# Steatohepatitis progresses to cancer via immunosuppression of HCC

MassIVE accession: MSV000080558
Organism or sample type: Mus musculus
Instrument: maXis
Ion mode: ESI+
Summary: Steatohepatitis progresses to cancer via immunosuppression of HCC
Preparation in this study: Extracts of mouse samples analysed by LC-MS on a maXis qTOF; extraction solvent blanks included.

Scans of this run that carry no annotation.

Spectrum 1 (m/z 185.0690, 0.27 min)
<peaks>
185.0723 ... 100
181.0374 ... 9
178.1253 ... 24
169.0049 ... 18
125.0223 ... 25
</peaks>

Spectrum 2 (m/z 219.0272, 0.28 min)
<peaks>
219.0293 ... 78
203.0815 ... 5
201.0823 ... 5
200.1139 ... 6
149.9977 ... 7
128.0238 ... 10
104.1057 ... 100
87.9764 ... 4
</peaks>

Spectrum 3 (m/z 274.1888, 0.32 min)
<peaks>
274.1889 ... 100
272.1753 ... 8
258.1463 ... 6
256.1251 ... 5
215.1399 ... 5
175.1195 ... 14
158.0927 ... 8
148.0625 ... 8
147.1138 ... 8
147.0738 ... 5
141.0640 ... 5
139.0471 ... 7
137.0448 ... 14
130.0850 ... 9
116.0679 ... 6
86.0947 ... 6
84.0793 ... 6
84.0434 ... 6
</peaks>

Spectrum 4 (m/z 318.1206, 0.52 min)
<peaks>
316.1365 ... 8
189.1232 ... 15
183.0846 ... 6
182.0808 ... 55
165.0546 ... 15
147.1122 ... 8
147.0470 ... 5
138.0472 ... 7
137.0452 ... 100
136.0746 ... 18
123.0434 ... 10
</peaks>

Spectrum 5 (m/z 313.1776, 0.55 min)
<peaks>
296.1119 ... 5
294.1021 ... 5
183.0838 ... 10
182.0818 ... 100
165.0549 ... 26
136.0766 ... 25
132.1015 ... 22
123.0433 ... 7
86.0951 ... 7
</peaks>

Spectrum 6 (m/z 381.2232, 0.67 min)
<peaks>
379.1662 ... 8
361.1618 ... 5
311.1886 ... 7
252.1059 ... 7
250.1624 ... 5
250.1289 ... 36
249.0524 ... 7
205.0915 ... 6
204.0867 ... 100
186.0779 ... 36
168.0636 ... 19
156.0750 ... 6
145.0678 ... 6
144.0632 ... 23
138.0539 ... 21
137.0443 ... 5
132.1011 ... 10
126.0561 ... 21
</peaks>

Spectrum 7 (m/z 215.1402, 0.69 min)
<peaks>
215.1406 ... 100
206.1062 ... 6
201.1314 ... 6
201.0961 ... 8
199.1002 ... 5
191.1126 ... 6
189.0871 ... 5
185.0928 ... 5
170.0831 ... 6
155.9742 ... 6
147.1095 ... 9
136.0753 ... 8
132.0999 ... 5
130.0869 ... 13
129.1006 ... 13
101.1124 ... 6
86.0964 ... 6
85.0842 ... 6
</peaks>

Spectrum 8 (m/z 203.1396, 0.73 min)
<peaks>
203.1403 ... 82
186.0757 ... 6
175.1217 ... 15
173.9872 ... 5
168.0626 ... 4
147.1129 ... 5
144.0661 ... 4
138.0535 ... 7
87.0963 ... 5
86.0945 ... 100
</peaks>

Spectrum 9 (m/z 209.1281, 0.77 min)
<peaks>
209.1278 ... 32
201.1234 ... 5
200.1226 ... 100
197.1290 ... 26
184.9927 ... 4
176.1223 ... 4
175.1190 ... 60
159.0774 ... 5
158.0928 ... 4
156.1147 ... 7
130.0870 ... 4
129.1050 ... 5
129.0639 ... 5
102.0548 ... 5
86.0946 ... 36
84.0790 ... 5
84.0433 ... 27
</peaks>

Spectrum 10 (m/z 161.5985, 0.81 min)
<peaks>
159.9657 ... 4
154.0859 ... 5
153.0835 ... 20
145.0822 ... 8
145.0063 ... 9
136.9564 ... 5
136.0702 ... 4
131.0522 ... 6
130.0890 ... 8
120.0797 ... 100
116.9754 ... 6
116.0716 ... 6
114.1106 ... 5
112.0873 ... 4
105.0306 ... 5
84.0767 ... 5
</peaks>

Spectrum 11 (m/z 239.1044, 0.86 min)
<peaks>
239.1045 ... 100
222.1245 ... 7
222.0813 ... 8
221.0909 ... 10
207.1277 ... 7
201.1254 ... 20
196.0993 ... 8
193.1000 ... 34
182.0789 ... 41
175.1224 ... 10
173.1257 ... 18
165.0533 ... 21
157.0851 ... 7
148.1194 ... 8
136.0757 ... 98
130.0853 ... 21
129.0720 ... 7
86.0945 ... 23
</peaks>

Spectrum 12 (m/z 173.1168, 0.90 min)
<peaks>
173.1140 ... 100
171.1069 ... 17
165.0239 ... 14
155.9752 ... 14
148.9731 ... 16
147.1077 ... 19
145.1048 ... 22
144.9956 ... 15
144.0015 ... 15
143.1180 ... 53
139.0081 ... 17
130.0971 ... 41
129.1040 ... 27
125.9847 ... 17
91.0508 ... 14
86.0949 ... 79
84.9528 ... 14
84.0784 ... 15
</peaks>

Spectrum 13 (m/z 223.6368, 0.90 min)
<peaks>
222.1341 ... 16
218.1396 ... 17
214.1301 ... 19
211.0663 ... 18
207.1206 ... 23
201.1024 ... 28
175.1233 ... 17
173.1244 ... 30
171.1144 ... 16
163.0655 ... 16
159.9747 ... 15
147.1148 ... 100
138.0544 ... 17
130.0857 ... 28
129.1000 ... 54
124.0389 ... 23
86.0930 ... 67
84.0771 ... 39
</peaks>

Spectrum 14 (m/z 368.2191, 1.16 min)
<peaks>
366.1227 ... 4
339.2227 ... 6
330.1785 ... 11
240.0526 ... 10
222.0455 ... 4
217.0862 ... 5
204.1432 ... 9
203.1395 ... 100
167.0919 ... 5
166.0869 ... 11
157.1336 ... 9
136.0700 ... 5
132.1033 ... 28
120.0803 ... 6
</peaks>

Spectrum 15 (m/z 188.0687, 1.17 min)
<peaks>
188.0680 ... 100
180.0260 ... 4
175.1175 ... 10
171.1157 ... 10
158.1085 ... 5
147.1106 ... 5
143.1173 ... 92
133.0964 ... 4
132.1002 ... 56
125.9856 ... 4
118.0887 ... 16
95.0564 ... 4
86.0955 ... 47
84.0798 ... 4
</peaks>

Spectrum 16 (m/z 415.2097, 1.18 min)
<peaks>
413.2083 ... 8
400.1861 ... 6
369.1126 ... 11
251.1329 ... 12
250.1285 ... 77
250.0387 ... 6
205.0909 ... 6
204.0880 ... 100
187.1092 ... 22
186.0760 ... 34
168.0681 ... 8
166.0874 ... 13
144.0662 ... 26
138.0543 ... 16
137.0457 ... 22
129.1009 ... 9
126.0538 ... 26
84.0454 ... 9
</peaks>

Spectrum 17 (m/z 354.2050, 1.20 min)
<peaks>
352.2042 ... 11
290.1182 ... 8
244.1711 ... 5
237.1305 ... 11
209.1354 ... 11
190.1241 ... 5
189.1241 ... 76
189.0715 ... 10
188.0691 ... 100
172.0726 ... 9
167.0918 ... 10
166.0863 ... 32
143.1169 ... 23
136.0776 ... 9
132.1013 ... 28
120.0786 ... 17
112.0507 ... 5
110.0730 ... 5
</peaks>

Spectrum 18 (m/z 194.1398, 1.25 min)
<peaks>
194.1390 ... 100
175.1165 ... 49
172.9844 ... 10
151.0279 ... 11
150.9693 ... 11
147.1112 ... 15
143.1120 ... 10
143.1022 ... 9
142.9538 ... 12
142.1021 ... 9
137.0820 ... 9
130.0878 ... 9
122.0242 ... 17
117.0777 ... 9
116.0701 ... 17
109.9878 ... 11
86.0941 ... 83
84.9578 ... 9
</peaks>

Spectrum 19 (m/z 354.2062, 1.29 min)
<peaks>
352.2054 ... 12
352.1821 ... 13
250.1222 ... 13
244.1680 ... 14
241.0501 ... 13
238.1382 ... 16
209.1400 ... 32
201.1281 ... 13
190.1239 ... 16
189.1246 ... 100
188.0689 ... 88
166.0895 ... 15
143.1174 ... 43
141.1075 ... 12
138.0690 ... 15
132.0998 ... 61
120.0782 ... 35
110.0707 ... 17
</peaks>

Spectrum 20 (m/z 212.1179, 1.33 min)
<peaks>
212.1177 ... 100
210.1414 ... 10
209.1358 ... 10
205.7780 ... 13
190.0339 ... 11
187.0742 ... 13
184.9990 ... 11
175.1198 ... 11
164.0717 ... 11
136.0739 ... 21
129.1009 ... 21
120.0786 ... 96
117.9740 ... 13
97.1028 ... 11
96.0786 ... 11
86.0932 ... 33
84.0788 ... 28
84.0429 ... 14
</peaks>

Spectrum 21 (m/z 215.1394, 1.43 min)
<peaks>
215.1404 ... 100
213.1679 ... 9
211.1415 ... 17
209.9807 ... 7
191.9723 ... 19
179.1240 ... 15
171.0666 ... 8
170.0882 ... 7
170.0619 ... 7
167.0929 ... 8
155.1246 ... 9
155.0213 ... 7
150.9616 ... 8
141.0991 ... 7
123.0438 ... 8
116.0686 ... 14
110.0691 ... 7
86.0968 ... 11
</peaks>

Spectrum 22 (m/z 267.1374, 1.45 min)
<peaks>
257.1569 ... 14
251.1325 ... 15
249.1265 ... 12
240.1433 ... 11
238.0843 ... 11
225.1306 ... 12
203.0693 ... 12
201.1252 ... 12
199.0718 ... 13
197.1273 ... 28
175.1208 ... 31
167.0444 ... 12
152.0567 ... 29
143.1193 ... 21
120.0796 ... 100
112.0279 ... 12
102.0527 ... 11
86.0936 ... 27
</peaks>

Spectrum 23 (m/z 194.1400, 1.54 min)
<peaks>
194.1399 ... 98
186.1211 ... 11
185.1627 ... 14
175.1194 ... 77
172.1202 ... 9
159.0892 ... 12
158.0898 ... 17
156.1150 ... 7
149.0463 ... 5
147.1112 ... 11
142.0956 ... 8
135.0443 ... 5
130.0856 ... 6
129.1020 ... 13
116.0694 ... 11
87.0984 ... 5
86.0947 ... 100
84.0778 ... 9
</peaks>

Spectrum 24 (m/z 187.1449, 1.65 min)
<peaks>
187.1453 ... 68
147.1131 ... 53
130.0860 ... 36
129.1026 ... 17
87.0984 ... 6
86.0947 ... 100
84.0789 ... 22
</peaks>

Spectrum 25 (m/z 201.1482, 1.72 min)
<peaks>
201.1489 ... 67
199.1802 ... 5
175.1184 ... 45
158.0940 ... 7
116.0704 ... 6
87.0980 ... 5
86.0948 ... 100
</peaks>

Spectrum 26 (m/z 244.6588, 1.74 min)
<peaks>
225.1252 ... 13
217.1360 ... 7
215.1390 ... 12
197.1284 ... 21
187.1443 ... 8
175.1200 ... 15
169.1345 ... 7
148.1176 ... 7
147.1127 ... 100
143.1190 ... 7
130.0856 ... 56
129.1017 ... 35
120.0796 ... 13
110.0687 ... 7
102.0538 ... 11
86.0949 ... 68
84.0793 ... 49
84.0430 ... 14
</peaks>

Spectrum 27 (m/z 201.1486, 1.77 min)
<peaks>
201.1488 ... 63
199.1828 ... 6
175.1202 ... 43
158.0922 ... 6
116.0696 ... 6
87.0980 ... 6
86.0950 ... 100
</peaks>

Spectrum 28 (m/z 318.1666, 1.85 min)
<peaks>
318.1684 ... 55
300.1539 ... 17
203.1030 ... 17
201.1231 ... 53
189.1227 ... 59
187.0710 ... 30
173.1286 ... 100
171.1102 ... 24
147.1126 ... 17
143.1188 ... 49
132.1007 ... 57
130.0511 ... 17
129.1017 ... 26
120.0795 ... 20
116.0690 ... 31
110.0712 ... 16
86.0952 ... 83
84.0792 ... 25
</peaks>

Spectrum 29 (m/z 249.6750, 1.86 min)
<peaks>
228.1793 ... 5
227.1768 ... 26
200.1842 ... 11
199.1810 ... 82
176.1224 ... 4
175.1194 ... 47
158.0925 ... 6
140.0816 ... 6
116.0707 ... 5
87.0981 ... 5
86.0948 ... 100
</peaks>

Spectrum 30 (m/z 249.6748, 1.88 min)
<peaks>
228.1791 ... 6
227.1761 ... 35
200.1835 ... 13
199.1812 ... 96
175.1193 ... 42
158.0928 ... 4
87.0979 ... 7
86.0947 ... 100
</peaks>

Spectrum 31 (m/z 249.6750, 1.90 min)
<peaks>
227.1773 ... 26
200.1823 ... 8
199.1804 ... 70
175.1199 ... 53
158.0935 ... 9
130.0948 ... 5
120.0802 ... 4
116.0714 ... 7
87.0982 ... 6
86.0948 ... 100
</peaks>

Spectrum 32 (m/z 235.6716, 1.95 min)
<peaks>
228.1775 ... 4
227.1756 ... 32
226.1563 ... 12
200.1830 ... 9
199.1806 ... 79
157.1351 ... 5
147.1124 ... 27
130.0857 ... 9
129.1016 ... 14
101.1053 ... 4
87.0983 ... 7
86.0948 ... 100
84.0796 ... 9
</peaks>

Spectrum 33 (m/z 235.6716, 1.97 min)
<peaks>
227.1742 ... 21
226.1542 ... 10
200.1840 ... 7
199.1813 ... 53
157.1321 ... 6
147.1123 ... 20
130.0860 ... 8
129.1019 ... 14
86.0949 ... 100
84.0786 ... 9
</peaks>

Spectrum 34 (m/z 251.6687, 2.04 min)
<peaks>
233.1680 ... 4
215.1416 ... 17
199.1753 ... 5
197.1657 ... 4
197.1266 ... 7
187.1486 ... 10
185.1676 ... 6
175.1187 ... 25
158.0909 ... 9
147.1126 ... 15
136.0757 ... 7
130.0849 ... 8
129.1021 ... 16
120.0786 ... 9
87.0992 ... 5
86.0943 ... 100
84.0794 ... 14
84.0421 ... 8
</peaks>

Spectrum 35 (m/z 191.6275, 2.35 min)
<peaks>
176.0426 ... 5
170.1294 ... 7
166.0598 ... 8
164.9851 ... 5
156.0780 ... 14
149.9635 ... 5
135.0427 ... 7
133.1022 ... 6
128.0707 ... 6
121.1037 ... 8
121.0399 ... 7
117.0595 ... 7
116.0607 ... 7
110.0711 ... 100
105.0667 ... 10
86.0948 ... 59
84.0760 ... 9
83.0608 ... 7
</peaks>

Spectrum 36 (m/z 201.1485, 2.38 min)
<peaks>
201.1483 ... 98
199.0458 ... 11
193.1397 ... 8
185.1066 ... 16
179.1232 ... 9
177.0134 ... 7
176.1260 ... 14
175.1206 ... 26
173.1290 ... 15
167.0866 ... 8
141.1005 ... 11
132.0953 ... 28
126.0530 ... 8
116.0683 ... 13
112.0900 ... 10
87.1007 ... 17
86.0948 ... 100
84.0776 ... 16
</peaks>

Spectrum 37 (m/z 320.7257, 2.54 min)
<peaks>
320.7238 ... 20
285.7094 ... 4
285.2073 ... 7
284.1984 ... 6
245.1693 ... 7
244.1673 ... 65
226.1566 ... 7
172.1168 ... 8
171.1132 ... 61
166.0865 ... 9
157.0979 ... 11
147.1127 ... 16
144.1210 ... 8
143.1179 ... 100
130.0856 ... 7
129.1015 ... 17
120.0799 ... 10
86.0946 ... 18
</peaks>

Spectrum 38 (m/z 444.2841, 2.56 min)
<peaks>
444.2856 ... 83
442.2692 ... 21
355.2355 ... 28
327.2058 ... 14
314.1717 ... 14
243.1354 ... 51
242.1513 ... 70
229.1562 ... 44
228.1348 ... 21
225.1229 ... 18
215.1395 ... 47
203.1411 ... 38
197.1289 ... 20
132.0994 ... 14
131.1176 ... 21
129.1018 ... 23
120.0812 ... 14
86.0947 ... 100
</peaks>

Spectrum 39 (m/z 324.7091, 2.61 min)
<peaks>
324.7081 ... 35
275.1733 ... 30
233.1645 ... 9
228.1801 ... 7
227.1766 ... 38
219.1142 ... 9
204.1347 ... 50
200.1847 ... 10
199.1805 ... 78
191.1183 ... 8
186.1234 ... 9
175.1205 ... 7
147.1131 ... 15
130.0850 ... 10
129.1024 ... 24
120.0805 ... 53
86.0950 ... 100
84.0788 ... 10
</peaks>

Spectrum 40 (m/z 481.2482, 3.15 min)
<peaks>
481.2489 ... 50
479.2887 ... 43
478.7638 ... 17
461.2736 ... 17
348.1569 ... 20
261.1476 ... 17
245.1341 ... 19
243.1395 ... 17
237.1233 ... 67
217.1361 ... 56
191.1192 ... 18
172.1154 ... 22
136.0765 ... 35
129.1020 ... 35
120.0796 ... 100
110.0685 ... 23
86.0946 ... 66
84.0788 ... 19
</peaks>

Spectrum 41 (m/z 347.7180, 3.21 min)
<peaks>
347.7192 ... 5
346.1837 ... 5
344.1685 ... 7
302.1606 ... 5
282.1698 ... 26
251.1514 ... 50
247.1602 ... 7
233.1482 ... 8
223.1577 ... 28
203.1408 ... 13
201.1283 ... 5
178.1364 ... 10
133.1057 ... 8
132.1018 ... 81
110.0704 ... 27
87.0979 ... 6
86.0946 ... 100
84.0429 ... 7
</peaks>

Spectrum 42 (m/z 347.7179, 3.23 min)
<peaks>
344.1719 ... 6
302.1645 ... 5
282.1701 ... 33
268.1776 ... 6
251.1517 ... 35
247.1493 ... 6
233.1546 ... 5
223.1564 ... 22
204.1440 ... 4
203.1391 ... 15
190.1086 ... 4
178.1353 ... 10
178.0899 ... 5
133.1037 ... 5
132.1016 ... 84
120.0789 ... 6
110.0702 ... 26
86.0949 ... 100
</peaks>

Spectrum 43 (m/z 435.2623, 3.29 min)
<peaks>
435.2558 ... 46
433.2408 ... 26
433.2157 ... 17
318.1866 ... 23
304.1649 ... 32
279.1713 ... 23
265.1529 ... 23
263.1428 ... 30
229.1560 ... 32
171.1138 ... 17
143.1194 ... 33
136.0743 ... 18
130.0677 ... 18
129.1032 ... 37
121.0854 ... 17
120.0793 ... 100
86.0948 ... 87
84.0791 ... 18
</peaks>

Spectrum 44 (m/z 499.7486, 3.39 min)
<peaks>
499.7498 ... 41
491.2452 ... 15
490.7428 ... 36
380.1459 ... 9
278.1523 ... 10
270.1796 ... 9
230.1589 ... 7
230.1255 ... 9
229.1552 ... 80
229.1197 ... 38
217.0855 ... 10
215.1409 ... 8
202.1275 ... 9
201.1236 ... 100
147.1136 ... 9
136.0751 ... 25
120.0798 ... 9
86.0944 ... 25
</peaks>

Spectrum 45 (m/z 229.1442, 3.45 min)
<peaks>
229.1454 ... 100
213.1471 ... 13
195.0319 ... 12
194.1215 ... 12
188.0733 ... 11
182.1201 ... 10
175.1116 ... 14
174.0497 ... 15
170.0930 ... 12
166.1264 ... 15
149.0970 ... 20
147.1180 ... 26
143.9939 ... 11
132.1319 ... 14
129.0702 ... 11
123.0925 ... 12
119.0839 ... 18
119.0381 ... 13
</peaks>

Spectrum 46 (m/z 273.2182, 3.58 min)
<peaks>
273.2206 ... 100
260.8226 ... 7
240.1305 ... 6
231.0431 ... 5
227.1610 ... 9
214.1891 ... 6
197.0778 ... 5
186.0723 ... 6
182.1570 ... 7
161.1362 ... 10
160.1338 ... 55
157.1020 ... 7
157.0781 ... 6
105.0677 ... 8
87.0973 ... 11
87.0831 ... 6
86.0944 ... 93
85.9142 ... 5
</peaks>

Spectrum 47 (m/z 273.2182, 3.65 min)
<peaks>
273.2192 ... 100
243.1093 ... 3
227.1738 ... 10
199.1788 ... 7
161.1363 ... 12
160.1329 ... 72
87.0982 ... 6
86.0950 ... 61
</peaks>

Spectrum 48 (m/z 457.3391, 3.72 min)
<peaks>
457.3427 ... 84
455.3312 ... 21
455.2017 ... 16
342.1682 ... 14
341.1775 ... 18
326.2456 ... 48
246.1908 ... 23
245.1878 ... 100
231.1718 ... 29
227.1747 ... 35
215.1199 ... 20
213.1600 ... 96
199.1804 ... 45
185.1649 ... 47
147.1135 ... 20
129.1008 ... 25
120.0798 ... 34
86.0952 ... 100
</peaks>

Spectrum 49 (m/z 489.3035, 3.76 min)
<peaks>
489.3078 ... 55
487.7815 ... 15
487.2919 ... 14
263.1389 ... 41
243.1332 ... 13
230.1577 ... 17
229.1536 ... 83
229.1220 ... 21
217.0989 ... 14
201.1224 ... 36
199.1818 ... 14
173.1305 ... 22
173.0986 ... 16
171.1118 ... 14
143.1200 ... 40
129.1021 ... 25
120.0804 ... 30
86.0947 ... 100
</peaks>

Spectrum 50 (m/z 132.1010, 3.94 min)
<peaks>
132.1025 ... 87
113.9659 ... 15
111.0218 ... 6
90.9421 ... 5
88.0206 ... 6
87.0943 ... 6
86.0942 ... 100
</peaks>

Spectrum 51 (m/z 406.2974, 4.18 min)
<peaks>
406.2986 ... 100
404.2798 ... 21
404.2424 ... 17
404.2133 ... 15
390.2849 ... 13
388.2848 ... 16
371.2622 ... 27
354.2556 ... 13
353.2486 ... 28
351.2507 ... 12
309.2261 ... 17
308.2067 ... 15
293.2153 ... 21
225.1634 ... 16
171.1180 ... 20
165.1243 ... 14
158.0603 ... 19
139.1109 ... 13
</peaks>

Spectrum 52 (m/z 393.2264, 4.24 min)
<peaks>
393.2271 ... 100
391.2180 ... 8
391.1482 ... 9
388.0190 ... 6
376.2282 ... 7
375.2189 ... 13
373.1828 ... 6
359.1915 ... 7
348.2115 ... 7
295.2238 ... 10
293.2159 ... 10
277.2187 ... 21
211.1283 ... 10
157.0999 ... 6
120.0799 ... 16
95.0824 ... 9
88.0738 ... 6
86.0940 ... 6
</peaks>

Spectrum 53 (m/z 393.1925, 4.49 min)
<peaks>
391.2072 ... 42
391.1750 ... 37
375.1845 ... 31
373.2737 ... 54
357.1930 ... 30
355.2643 ... 100
295.2279 ... 63
293.2094 ... 51
278.2194 ... 32
277.2180 ... 66
275.1982 ... 34
235.1340 ... 26
159.1156 ... 32
151.1095 ... 43
147.1150 ... 55
139.1128 ... 34
137.0689 ... 24
86.0959 ... 53
</peaks>

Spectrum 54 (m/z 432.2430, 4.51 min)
<peaks>
432.2411 ... 100
430.3050 ... 13
430.2238 ... 17
430.2010 ... 13
414.2356 ... 20
353.2305 ... 17
351.2221 ... 10
335.2210 ... 27
333.2102 ... 11
317.2096 ... 16
311.2344 ... 21
299.1974 ... 10
295.2281 ... 10
293.2133 ... 16
240.1007 ... 14
232.0988 ... 11
99.0794 ... 12
86.0943 ... 18
</peaks>

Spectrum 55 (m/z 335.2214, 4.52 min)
<peaks>
335.2249 ... 100
333.2692 ... 17
333.2022 ... 19
328.1926 ... 15
319.2323 ... 18
319.1990 ... 14
317.2232 ... 19
306.2092 ... 14
256.1140 ... 15
245.1688 ... 13
239.1158 ... 12
229.1963 ... 19
163.1494 ... 11
131.0838 ... 23
129.1015 ... 19
123.0761 ... 15
121.1022 ... 21
104.0691 ... 15
</peaks>

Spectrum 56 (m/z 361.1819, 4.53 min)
<peaks>
361.1818 ... 100
359.2302 ... 31
345.2427 ... 34
309.2149 ... 16
298.1115 ... 21
296.1812 ... 13
258.1556 ... 23
251.1693 ... 13
237.1605 ... 15
230.1016 ... 14
227.0915 ... 16
190.1011 ... 13
187.1200 ... 14
167.0831 ... 16
149.0951 ... 16
139.1126 ... 15
134.1105 ... 13
131.0569 ... 14
</peaks>

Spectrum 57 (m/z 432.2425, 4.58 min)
<peaks>
432.2413 ... 100
430.3206 ... 24
430.2209 ... 22
413.2941 ... 23
412.2144 ... 26
351.2191 ... 49
335.2163 ... 44
311.2200 ... 31
279.2349 ... 25
201.1670 ... 21
193.1263 ... 29
173.1226 ... 32
167.1091 ... 23
139.1125 ... 23
129.0991 ... 28
118.0819 ... 28
99.0801 ... 39
86.0905 ... 44
</peaks>

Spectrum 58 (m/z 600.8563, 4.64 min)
<peaks>
600.8550 ... 100
548.3359 ... 13
547.3292 ... 59
428.2191 ... 22
391.2350 ... 15
357.1742 ... 24
329.1811 ... 17
278.1491 ... 12
270.1819 ... 26
244.0925 ... 35
187.0716 ... 31
171.1133 ... 28
159.0774 ... 20
157.1316 ... 19
147.1128 ... 34
143.1218 ... 18
120.0793 ... 12
86.0971 ... 27
</peaks>

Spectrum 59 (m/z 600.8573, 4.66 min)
<peaks>
600.8574 ... 100
454.3087 ... 15
428.2215 ... 20
426.3045 ... 21
413.2642 ... 15
391.2400 ... 12
357.1751 ... 46
355.2623 ... 12
270.1724 ... 14
244.0969 ... 24
217.1371 ... 14
215.1546 ... 13
187.0709 ... 18
159.0771 ... 16
157.1312 ... 12
143.1178 ... 14
133.0837 ... 14
86.0957 ... 24
</peaks>

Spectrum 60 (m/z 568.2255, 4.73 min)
<peaks>
546.2128 ... 32
545.2088 ... 100
529.2003 ... 6
528.2050 ... 17
527.2000 ... 65
510.1951 ... 5
509.1844 ... 8
491.1811 ... 7
466.2522 ... 4
465.2547 ... 11
448.2473 ... 5
447.2425 ... 32
430.2350 ... 6
429.2328 ... 44
412.2240 ... 14
411.2245 ... 53
394.2170 ... 10
393.2115 ... 31
</peaks>

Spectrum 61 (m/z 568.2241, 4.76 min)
<peaks>
547.2059 ... 7
546.2153 ... 27
545.2090 ... 100
528.2039 ... 8
527.2002 ... 41
509.1891 ... 6
447.2420 ... 15
429.2343 ... 23
412.2275 ... 5
411.2203 ... 27
393.2122 ... 6
</peaks>

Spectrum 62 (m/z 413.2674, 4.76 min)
<peaks>
413.2677 ... 100
411.2932 ... 6
411.2739 ... 5
397.3136 ... 4
375.2550 ... 4
361.2342 ... 4
355.2670 ... 5
354.2404 ... 4
256.1445 ... 5
221.1578 ... 4
207.1454 ... 4
200.1683 ... 4
167.0723 ... 5
142.0957 ... 5
120.0792 ... 4
119.0843 ... 7
86.0952 ... 5
84.0796 ... 4
</peaks>

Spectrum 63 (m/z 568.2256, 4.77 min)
<peaks>
547.2130 ... 10
546.2144 ... 22
545.2101 ... 100
528.2037 ... 12
527.1968 ... 39
509.1974 ... 5
491.1762 ... 5
465.2489 ... 9
448.2438 ... 6
447.2421 ... 15
430.2339 ... 4
429.2307 ... 19
412.2262 ... 8
411.2213 ... 26
394.2141 ... 5
393.2101 ... 16
355.2638 ... 4
</peaks>

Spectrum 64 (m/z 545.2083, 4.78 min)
<peaks>
545.2129 ... 100
543.1730 ... 24
529.1965 ... 24
527.1926 ... 55
447.2430 ... 26
430.2339 ... 18
429.3049 ... 26
429.2108 ... 27
427.1722 ... 15
412.2259 ... 16
411.2177 ... 52
355.2626 ... 22
322.2477 ... 15
319.2412 ... 16
239.0478 ... 17
191.0837 ... 15
185.1355 ... 16
86.0924 ... 16
</peaks>

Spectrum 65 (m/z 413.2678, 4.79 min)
<peaks>
413.2675 ... 100
411.2686 ... 4
411.2289 ... 6
411.1967 ... 7
397.3184 ... 6
396.2173 ... 5
377.2331 ... 5
359.2294 ... 6
298.1196 ... 4
295.2306 ... 6
293.2118 ... 11
267.1924 ... 6
236.1478 ... 5
191.1422 ... 6
182.1228 ... 5
174.1090 ... 4
173.1434 ... 4
105.0702 ... 6
</peaks>

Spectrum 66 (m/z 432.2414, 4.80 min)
<peaks>
432.2435 ... 100
430.3093 ... 14
430.2521 ... 19
428.2445 ... 11
414.2313 ... 43
413.2214 ... 11
397.2609 ... 11
355.2642 ... 16
297.2402 ... 12
293.2132 ... 47
228.1055 ... 12
191.1095 ... 11
185.1282 ... 13
155.1011 ... 13
147.0815 ... 11
146.0266 ... 41
125.0973 ... 17
88.0370 ... 13
</peaks>

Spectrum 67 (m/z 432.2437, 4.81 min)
<peaks>
432.2391 ... 95
430.3062 ... 14
430.2146 ... 24
416.2303 ... 13
414.2286 ... 36
316.1289 ... 14
295.2195 ... 14
293.2086 ... 27
228.1093 ... 36
213.1687 ... 13
211.1286 ... 16
208.1397 ... 15
202.0996 ... 14
146.0266 ... 100
145.1021 ... 15
110.0749 ... 14
109.0988 ... 13
107.0845 ... 17
</peaks>

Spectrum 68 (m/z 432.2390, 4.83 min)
<peaks>
432.2420 ... 100
430.2843 ... 18
430.2252 ... 20
416.2444 ... 18
415.2435 ... 19
396.2324 ... 12
355.2639 ... 12
333.1793 ... 14
311.2246 ... 20
295.2270 ... 14
293.2375 ... 13
293.2104 ... 32
222.1527 ... 11
159.1189 ... 17
155.1043 ... 14
146.0275 ... 36
142.0742 ... 11
129.0684 ... 14
</peaks>

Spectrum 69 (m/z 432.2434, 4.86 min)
<peaks>
432.2408 ... 100
430.3231 ... 34
430.2097 ... 48
429.2571 ... 21
414.2344 ... 36
314.1386 ... 27
311.2269 ... 85
295.2289 ... 39
293.2114 ... 73
253.1404 ... 19
212.1457 ... 21
211.1344 ... 33
173.1163 ... 19
155.1094 ... 69
146.0267 ... 63
139.1118 ... 44
100.0193 ... 21
99.0837 ... 22
</peaks>

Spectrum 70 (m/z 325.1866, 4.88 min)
<peaks>
325.1843 ... 100
323.2163 ... 6
323.1843 ... 13
323.1448 ... 11
313.3396 ... 7
309.1265 ... 9
307.1811 ... 14
305.1713 ... 9
259.8360 ... 6
202.1044 ... 8
196.0924 ... 7
192.1376 ... 8
168.1429 ... 11
155.1059 ... 6
146.1016 ... 6
133.1004 ... 8
123.0865 ... 8
121.1042 ... 7
</peaks>

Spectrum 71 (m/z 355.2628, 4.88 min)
<peaks>
355.2654 ... 67
353.2309 ... 100
353.1873 ... 5
335.2321 ... 5
213.1658 ... 6
159.1168 ... 5
145.0980 ... 5
133.0983 ... 4
</peaks>

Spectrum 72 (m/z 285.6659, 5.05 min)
<peaks>
272.1569 ... 79
269.1103 ... 12
263.1518 ... 20
260.1494 ... 54
254.1473 ... 17
251.1434 ... 76
242.1374 ... 70
236.1354 ... 16
233.1320 ... 27
225.1238 ... 14
224.1273 ... 100
215.1209 ... 73
206.1123 ... 14
190.0949 ... 18
185.0885 ... 16
178.1022 ... 13
177.0888 ... 13
169.0925 ... 15
</peaks>

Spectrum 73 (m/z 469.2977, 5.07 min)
<peaks>
466.2564 ... 29
465.2544 ... 97
458.2893 ... 24
457.7921 ... 41
448.7880 ... 26
448.2491 ... 22
447.2418 ... 100
429.2350 ... 68
428.2708 ... 44
419.7668 ... 27
419.2635 ... 63
411.2197 ... 26
410.7628 ... 25
410.2604 ... 61
401.7537 ... 21
373.2762 ... 20
356.2666 ... 19
355.2646 ... 66
</peaks>

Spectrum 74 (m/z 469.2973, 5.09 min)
<peaks>
466.2601 ... 23
465.2538 ... 66
458.2897 ... 21
457.7876 ... 41
449.2948 ... 19
448.7859 ... 19
447.2430 ... 100
431.2842 ... 27
429.2299 ... 55
428.7708 ... 17
428.2683 ... 42
419.7698 ... 30
419.2661 ... 40
411.2197 ... 41
410.7617 ... 33
410.2578 ... 35
401.2546 ... 21
355.2648 ... 65
</peaks>
